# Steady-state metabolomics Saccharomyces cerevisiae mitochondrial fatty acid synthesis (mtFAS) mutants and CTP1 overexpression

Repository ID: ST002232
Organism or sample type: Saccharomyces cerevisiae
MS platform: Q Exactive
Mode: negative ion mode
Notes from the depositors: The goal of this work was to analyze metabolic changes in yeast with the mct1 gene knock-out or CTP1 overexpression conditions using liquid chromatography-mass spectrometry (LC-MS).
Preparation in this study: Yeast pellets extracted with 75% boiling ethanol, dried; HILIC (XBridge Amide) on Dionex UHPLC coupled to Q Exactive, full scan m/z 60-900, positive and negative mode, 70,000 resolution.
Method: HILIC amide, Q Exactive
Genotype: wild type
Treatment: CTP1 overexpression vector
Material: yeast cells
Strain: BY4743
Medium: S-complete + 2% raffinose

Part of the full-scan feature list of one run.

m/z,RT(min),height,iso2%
215.165,2.71,1.4e6,-
104.026,2.72,3.9e6,-
167.037,2.72,1.5e6,-
103.018,2.72,1.3e6,-
130.029,2.73,2.0e6,-
82.041,2.73,6.3e6,-
82.030,2.74,5.6e6,-
113.025,2.74,1.3e6,-
101.025,2.75,4.4e6,-
335.108,2.75,4.2e6,-
478.294,2.75,2.8e6,-
277.123,2.75,2.5e6,-
538.315,2.75,2.5e6,-
686.477,2.75,2.4e6,-
771.530,2.75,2.3e6,-
85.030,2.75,2.0e6,-
272.082,2.75,1.8e6,-
788.545,2.75,1.7e6,-
71.014,2.75,1.4e6,-
150.068,2.75,8.9e6,-
190.074,2.75,4.5e6,-
108.057,2.75,4.4e6,-
152.047,2.75,2.5e6,-
185.071,2.75,1.7e6,-
147.040,2.75,1.3e6,-
113.061,2.76,9.7e6,-
135.971,2.76,4.0e6,-
124.016,2.77,2.6e6,-
129.034,2.77,1.9e6,-
114.020,2.77,1.6e6,-
82.030,2.77,6.6e6,-
82.041,2.77,6.3e6,-
110.036,2.77,5.4e6,-
81.046,2.77,4.1e6,-
131.045,2.77,3.3e6,-
79.030,2.77,2.8e6,-
121.060,2.77,2.4e6,-
94.030,2.77,1.6e6,-
105.034,2.77,1.4e6,-
536.319,2.78,1.5e6,-
357.156,2.78,4.9e6,-
333.111,2.78,4.5e6,-
494.253,2.79,2.5e6,-
535.316,2.79,4.8e6,-
552.331,2.79,3.6e6,-
451.266,2.79,2.1e6,-
253.121,2.80,2.1e6,-
292.132,2.80,1.6e6,-
279.111,2.80,1.5e6,-
265.121,2.80,1.5e6,-
254.105,2.80,1.3e6,-
136.892,2.81,4.2e6,-
144.046,2.81,3.4e6,-
82.030,2.82,5.0e6,-
82.041,2.82,5.8e6,-
118.005,2.82,2.5e6,-
82.030,2.83,5.4e6,-
133.057,2.83,1.3e6,-
82.041,2.84,5.9e6,-
121.028,2.85,3.4e6,-
124.016,2.87,2.4e6,-
128.026,2.87,1.3e6,-
145.016,2.88,2.2e6,-
82.030,2.89,5.8e6,-
134.895,2.89,6.5e6,-
136.892,2.89,2.3e6,-
199.099,2.91,1.7e6,-
268.132,2.91,1.6e6,-
82.041,2.91,6.6e6,-
134.073,2.91,4.1e6,-
81.046,2.91,3.7e6,-
191.058,2.91,3.5e6,-
176.083,2.91,2.9e6,-
278.116,2.91,2.7e6,-
242.105,2.91,2.6e6,-
249.090,2.91,2.4e6,-
187.099,2.91,2.1e6,-
257.116,2.91,2.0e6,-
239.069,2.91,1.9e6,-
185.083,2.92,8.2e6,-
82.030,2.92,5.7e6,-
158.073,2.92,4.7e6,-
108.040,2.92,2.5e6,-
263.105,2.92,1.8e6,-
215.094,2.92,1.7e6,-
106.046,2.92,1.7e6,-
148.071,2.92,1.6e6,-
154.041,2.92,1.4e6,-
224.058,2.92,1.4e6,-
296.126,2.92,1.8e6,-
112.986,2.93,2.7e6,-
135.971,2.93,1.9e6,-
82.030,2.93,5.0e6,-
189.078,2.94,7.8e6,-
174.079,2.94,6.9e6,-
239.105,2.94,6.1e6,-
188.094,2.94,5.8e6,-
82.041,2.94,5.7e6,-
228.089,2.94,5.0e6,-
266.116,2.94,4.5e6,-
201.090,2.94,4.3e6,-
243.100,2.94,4.3e6,-
255.100,2.94,3.7e6,-
240.089,2.94,2.9e6,-
170.073,2.94,2.7e6,-
305.127,2.94,2.6e6,-
276.100,2.94,2.5e6,-
269.116,2.94,2.4e6,-
279.111,2.94,2.4e6,-
241.121,2.94,2.2e6,-
122.073,2.94,2.2e6,-
294.111,2.94,2.2e6,-
186.068,2.94,2.2e6,-
303.111,2.94,2.1e6,-
254.116,2.94,2.1e6,-
280.132,2.94,2.1e6,-
202.110,2.94,2.0e6,-
290.116,2.94,1.9e6,-
246.100,2.94,1.9e6,-
245.116,2.94,1.7e6,-
292.132,2.94,1.6e6,-
277.095,2.94,1.5e6,-
284.127,2.94,1.4e6,-
307.106,2.94,1.4e6,-
281.127,2.94,1.3e6,-
254.080,2.94,1.3e6,-
245.079,2.94,1.3e6,-
335.137,2.94,1.3e6,-
106.037,2.95,1.8e6,-
82.041,2.96,6.8e6,-
82.030,2.97,6.3e6,-
131.041,2.98,3.1e6,-
186.042,2.98,2.2e6,-
174.042,2.98,2.1e6,-
129.034,2.98,2.1e6,-
103.018,2.98,1.4e6,-
120.061,2.98,1.5e6,-
134.895,2.99,5.9e6,-
82.030,3.01,6.7e6,-
82.041,3.01,5.8e6,-
130.046,3.01,3.9e6,-
121.028,3.01,3.4e6,-
121.056,3.01,1.7e6,-
103.031,3.01,1.7e6,-
82.041,3.03,7.0e6,-
82.030,3.03,6.7e6,-
97.005,3.03,2.8e6,-
106.047,3.03,1.7e6,-
145.016,3.03,1.8e6,-
279.111,3.06,1.8e6,-
82.030,3.07,4.9e6,-
106.046,3.07,1.8e6,-
123.032,3.07,1.3e6,-
162.079,3.08,5.4e6,-
227.105,3.08,4.5e6,-
135.068,3.08,4.2e6,-
81.046,3.08,4.1e6,-
204.089,3.08,3.4e6,-
146.047,3.08,3.0e6,-
214.110,3.08,2.7e6,-
151.063,3.08,2.3e6,-
215.105,3.08,2.3e6,-
164.083,3.08,2.3e6,-
139.052,3.08,2.2e6,-
218.068,3.08,2.2e6,-
226.110,3.08,2.2e6,-
176.094,3.08,1.9e6,-
232.084,3.08,1.9e6,-
149.084,3.08,1.9e6,-
238.074,3.08,1.7e6,-
241.121,3.08,1.6e6,-
164.058,3.08,1.5e6,-
255.233,3.08,1.9e6,-
175.099,3.08,1.7e6,-
82.041,3.09,6.5e6,-
165.078,3.09,2.8e6,-
123.068,3.09,2.0e6,-
280.132,3.09,1.5e6,-
134.895,3.10,7.7e6,-
125.036,3.10,3.1e6,-
198.042,3.10,1.9e6,-
106.045,3.10,4.8e6,-
106.037,3.10,1.5e6,-
82.030,3.10,6.2e6,-
187.063,3.12,8.3e6,-
82.041,3.13,6.4e6,-
218.105,3.13,2.3e6,-
110.073,3.13,1.7e6,-
168.032,3.13,1.3e6,-
82.030,3.13,5.9e6,-
131.072,3.14,4.6e6,-
336.045,3.14,2.9e6,-
303.138,3.14,1.6e6,-
116.051,3.14,2.8e6,-
552.331,3.14,2.2e6,-
130.029,3.16,1.6e6,-
156.032,3.16,1.5e6,-
81.046,3.16,3.5e6,-
121.028,3.16,3.1e6,-
141.021,3.16,3.0e6,-
